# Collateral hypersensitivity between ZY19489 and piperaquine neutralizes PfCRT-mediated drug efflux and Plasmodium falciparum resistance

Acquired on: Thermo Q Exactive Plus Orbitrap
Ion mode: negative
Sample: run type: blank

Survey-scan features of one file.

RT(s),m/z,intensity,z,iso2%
924,258.208,5.3e4,-,-
925,372.904,2.2e5,-,-
925,358.908,1.1e5,-,-
925,217.035,1.1e5,-,-
925,233.104,2.4e5,-,-
925,168.103,2.0e5,1,-
925,188.093,1.5e5,-,-
925,153.016,1.1e5,-,-
925,302.162,7.4e4,-,-
925,165.039,6.8e4,-,-
925,202.039,4.9e4,-,-
926,399.324,1.2e5,1,-
926,230.104,6.0e4,-,-
926,276.107,6.9e4,-,-
927,189.077,1.4e5,-,-
927,227.130,1.2e5,1,-
927,297.115,5.0e4,-,-
928,443.230,3.3e5,-,-
928,495.082,2.0e5,-,-
928,495.206,7.4e4,-,-
928,281.123,6.7e4,-,-
928,451.216,5.2e4,-,-
928,357.147,1.4e5,-,-
928,468.225,1.4e5,1,-
928,458.249,1.3e5,-,-
928,515.215,1.1e5,1,-
928,328.250,9.5e4,1,-
928,465.231,8.8e4,-,-
928,325.127,6.9e4,-,-
929,473.241,9.6e4,1,-
929,202.109,6.9e4,-,-
929,395.112,5.9e4,-,-
929,401.109,4.9e4,-,-
929,444.233,8.7e4,-,-
929,395.103,6.5e4,-,-
930,123.626,4.1e5,-,-
930,344.136,3.8e5,1,-
930,439.160,3.6e5,1,-
930,360.131,3.0e5,1,-
930,521.985,3.0e5,1,-
930,179.484,2.3e5,-,-
930,159.067,2.3e5,-,-
930,397.061,2.1e5,1,-
930,473.100,1.8e5,1,-
930,395.153,1.6e5,1,-
930,401.183,1.6e5,1,-
930,457.209,1.3e5,1,-
930,367.139,1.3e5,1,-
930,142.088,9.2e4,-,-
930,387.131,8.8e4,-,-
930,123.016,7.3e4,-,-
930,366.142,6.3e4,-,-
930,381.137,5.6e4,-,-
930,298.127,5.3e4,-,-
930,296.405,5.0e4,-,-
930,387.145,4.9e4,-,-
930,323.132,4.9e5,1,-
930,457.246,4.7e5,-,-
930,480.089,2.0e5,-,-
930,337.148,1.8e5,1,-
930,322.135,1.3e5,1,60
930,196.026,9.1e4,-,-
930,409.560,5.7e4,-,-
930,425.144,5.5e4,-,-
931,305.161,2.2e5,1,-
931,655.299,8.2e4,-,-
931,337.188,6.4e4,-,-
931,336.151,5.2e4,-,-
932,297.172,1.2e5,1,-
932,455.230,1.1e5,1,-
932,297.083,1.0e5,-,-
932,453.214,7.4e4,-,-
932,357.088,7.1e4,-,-
932,621.274,6.0e4,-,-
932,602.267,4.8e5,-,-
932,793.225,2.1e5,1,9
932,489.071,7.9e4,-,-
932,611.249,6.6e4,1,-
932,297.079,6.2e4,-,-
933,297.127,2.3e5,-,-
933,512.324,6.5e4,-,-
933,410.150,8.8e4,-,-
933,496.085,5.3e4,-,-
933,801.210,5.1e4,1,-
934,482.963,6.4e4,-,-
935,387.167,1.2e5,-,-
935,411.146,1.1e5,-,-
935,300.218,7.7e4,1,-
935,431.152,5.1e4,-,-
936,264.953,5.6e4,-,-
938,286.167,1.5e5,1,-
938,290.162,4.8e4,1,-
939,303.193,2.9e5,1,-
940,681.955,6.8e4,1,-
941,527.972,7.4e4,1,-
941,306.193,8.1e4,1,-
942,292.178,6.0e4,1,-
945,282.149,1.9e5,1,32
947,357.277,8.8e4,-,-
948,349.107,9.7e4,1,29
948,360.183,6.2e4,-,-
949,359.136,1.7e5,1,-
949,264.138,9.7e4,1,30
951,300.255,1.6e5,1,-
951,411.397,8.2e4,1,-
953,266.213,4.9e4,1,-
955,391.269,8.3e4,1,34
956,392.265,1.7e5,1,-
957,275.070,3.7e5,1,1
959,415.356,1.7e5,1,-
961,299.151,7.9e4,1,-
961,401.340,7.1e4,1,-
961,359.172,6.2e4,1,-
962,256.229,2.4e5,1,-
962,361.272,8.5e4,1,-
964,263.035,2.4e5,-,-
964,301.250,1.6e5,1,-
965,481.086,1.8e5,1,-
965,495.082,1.3e5,1,-
965,439.160,1.1e5,1,-
965,455.153,9.5e4,1,-
965,322.135,6.2e4,1,65
965,411.146,3.1e5,1,12
965,323.132,2.6e5,1,12
965,385.188,1.2e5,1,-
965,367.139,1.1e5,1,8
965,595.278,9.4e4,1,-
965,457.246,8.8e4,1,-
965,602.267,4.8e4,-,-
966,410.150,2.5e5,1,17
966,603.263,1.7e5,1,7
966,454.157,1.0e5,1,16
966,344.136,8.2e4,1,-
966,337.148,7.5e4,1,-
966,409.153,6.2e4,1,54
966,366.142,5.8e4,-,-
968,272.115,1.0e5,1,-
974,375.280,5.0e4,1,-
975,272.151,6.9e4,1,-
976,270.208,1.4e5,1,-
976,260.188,1.0e5,1,-
976,385.309,1.0e5,1,-
976,399.324,1.9e5,1,-
976,356.209,9.9e4,1,-
977,254.214,1.1e5,1,-
978,268.229,8.6e4,1,-
978,359.173,6.8e4,1,-
978,299.151,5.9e4,1,-
978,263.035,3.5e5,-,-
978,261.043,3.1e5,-,-
978,260.046,1.1e5,-,-
978,433.188,6.7e4,1,-
979,293.081,2.7e5,1,-
979,350.199,9.2e4,1,-
979,475.356,9.2e4,1,-
979,382.225,8.0e4,1,-
979,260.151,6.3e4,1,-
980,364.214,1.6e5,1,-
980,293.035,6.6e4,1,-
980,332.992,6.3e4,-,-
981,298.240,8.9e4,1,-
981,292.139,8.1e4,1,7
984,284.224,7.6e4,1,-
984,263.112,6.4e4,1,-
985,299.235,7.2e4,-,-
986,415.319,7.8e4,1,-
988,397.309,1.4e5,1,-
989,388.272,1.5e5,1,-
990,432.262,8.1e4,1,-
990,315.128,4.9e4,-,-
991,273.114,4.0e5,1,8
991,272.118,3.0e5,1,12
991,264.132,3.0e5,1,19
991,327.200,2.2e5,1,-
991,357.050,1.2e5,1,-
991,316.125,1.2e5,1,9
991,341.196,1.0e5,1,-
991,326.203,5.3e4,1,73
991,317.121,1.2e5,1,-
991,271.121,7.3e4,-,-
991,287.130,7.3e4,1,-
991,499.414,4.9e4,-,-
991,286.133,4.8e4,-,-
992,517.424,1.7e5,1,5
992,250.182,7.3e4,1,-
994,256.156,9.6e4,-,-
994,261.135,9.2e4,1,7
994,446.350,5.1e4,1,-
995,456.299,6.7e4,1,-
996,296.188,2.8e5,1,-
997,392.265,1.5e5,1,-
997,391.269,6.4e4,-,-
998,355.141,1.7e5,1,-
998,300.219,9.5e4,1,-
998,290.198,4.9e4,1,-
999,335.218,6.7e4,1,-
1000,406.282,3.4e5,1,3
1000,395.293,6.0e4,1,-
1001,360.183,1.4e5,1,-
1001,359.186,1.1e5,1,18
